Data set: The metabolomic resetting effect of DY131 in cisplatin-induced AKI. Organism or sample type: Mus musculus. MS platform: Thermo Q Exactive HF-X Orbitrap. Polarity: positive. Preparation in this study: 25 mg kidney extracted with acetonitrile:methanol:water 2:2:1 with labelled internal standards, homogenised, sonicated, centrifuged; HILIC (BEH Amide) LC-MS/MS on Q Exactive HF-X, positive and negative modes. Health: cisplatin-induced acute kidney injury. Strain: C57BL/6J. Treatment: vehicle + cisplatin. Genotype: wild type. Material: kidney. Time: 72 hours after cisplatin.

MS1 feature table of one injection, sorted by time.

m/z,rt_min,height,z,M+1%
85.1,11.27,2.4e4,-,-
177.1,11.27,2.4e4,-,-
298.1,11.27,8.0e3,-,-
124.1,11.29,6.9e4,-,-
187.1,11.29,5.8e4,-,-
113.1,11.29,4.7e4,-,-
536.2,11.29,2.6e4,-,-
81.0,11.29,1.1e4,-,-
161.1,11.29,1.1e4,-,-
240.1,11.29,7.6e3,-,-
208.2,11.30,2.0e5,-,-
74.1,11.30,9.8e4,-,-
346.1,11.30,3.0e4,-,-
432.2,11.30,1.0e4,-,-
292.2,11.30,7.8e3,-,-
194.2,11.32,1.3e5,-,-
95.1,11.32,6.1e4,-,-
185.1,11.32,3.0e4,-,-
241.0,11.32,1.3e4,-,-
223.0,11.32,6.6e3,-,-
189.1,11.32,5.0e3,-,-
142.1,11.34,9.0e4,-,-
420.3,11.34,7.4e3,-,-
433.3,11.34,4.9e3,-,-
381.2,11.35,8.3e3,-,-
208.2,11.37,1.9e5,-,-
256.3,11.37,5.7e4,-,-
610.2,11.37,1.5e4,-,-
196.1,11.37,8.4e3,-,-
295.1,11.37,6.7e3,-,-
137.0,11.38,1.8e5,-,-
226.2,11.38,1.3e5,-,-
236.1,11.38,2.9e4,-,-
284.1,11.38,8.2e3,-,-
264.2,11.38,7.0e3,-,-
304.1,11.38,6.9e3,-,-
329.2,11.38,6.8e3,-,-
238.2,11.42,2.2e4,-,-
611.2,11.42,9.4e3,-,-
307.1,11.42,7.3e3,-,-
810.6,11.42,7.0e3,-,-
113.1,11.43,4.4e4,-,-
124.1,11.46,7.4e4,-,-
257.3,11.46,1.3e4,-,-
365.1,11.46,6.7e3,-,-
417.2,11.46,6.5e3,-,-
182.1,11.49,3.0e4,-,-
95.1,11.51,4.5e4,-,-
292.2,11.51,9.6e3,-,-
229.1,11.51,9.3e3,-,-
72.1,11.53,6.8e3,-,-
256.3,11.56,6.6e4,-,-
85.1,11.56,3.1e4,-,-
160.1,11.56,1.1e4,-,-
169.1,11.57,2.0e5,-,-
226.2,11.57,1.1e5,-,-
208.2,11.59,1.9e5,-,-
113.1,11.59,4.4e4,-,-
236.1,11.59,3.2e4,-,-
241.1,11.59,1.3e4,-,-
176.1,11.59,7.6e3,-,-
612.2,11.61,6.1e3,-,-
221.1,11.61,5.3e3,-,-
506.2,11.61,4.9e3,-,-
187.1,11.62,5.7e4,-,-
251.1,11.64,5.5e3,-,-
288.3,11.65,2.0e5,-,-
256.3,11.67,5.9e4,-,-
113.1,11.67,4.4e4,-,-
329.2,11.67,6.7e3,-,-
201.1,11.67,6.3e3,-,-
219.1,11.67,5.7e3,-,-
216.1,11.69,7.3e3,-,-
137.0,11.70,1.5e5,-,-
187.1,11.70,5.4e4,-,-
236.1,11.70,2.9e4,-,-
612.2,11.70,7.1e3,-,-
433.3,11.73,7.3e3,-,-
256.3,11.75,6.4e4,-,-
784.6,11.75,7.3e3,-,-
251.1,11.75,6.8e3,-,-
175.1,11.75,6.2e3,-,-
190.1,11.76,7.1e3,-,-
208.2,11.78,1.9e5,-,-
137.0,11.78,1.6e5,-,-
124.1,11.78,8.2e4,-,-
113.1,11.78,4.7e4,-,-
182.1,11.78,3.0e4,-,-
223.1,11.78,7.2e3,-,-
439.2,11.78,7.0e3,-,-
85.1,11.80,3.4e4,-,-
236.1,11.80,3.2e4,-,-
294.2,11.80,1.1e4,-,-
169.1,11.81,2.2e5,-,-
368.2,11.81,9.7e3,-,-
352.3,11.81,9.5e3,-,-
365.1,11.81,5.8e3,-,-
417.1,11.83,7.0e3,-,-
113.1,11.84,4.5e4,-,-
141.1,11.84,3.4e4,-,-
292.1,11.84,1.0e4,-,-
248.1,11.84,6.6e3,-,-
296.3,11.84,6.5e3,-,-
329.2,11.86,6.0e3,-,-
137.0,11.88,1.5e5,-,-
236.1,11.89,2.9e4,-,-
169.1,11.92,2.1e5,-,-
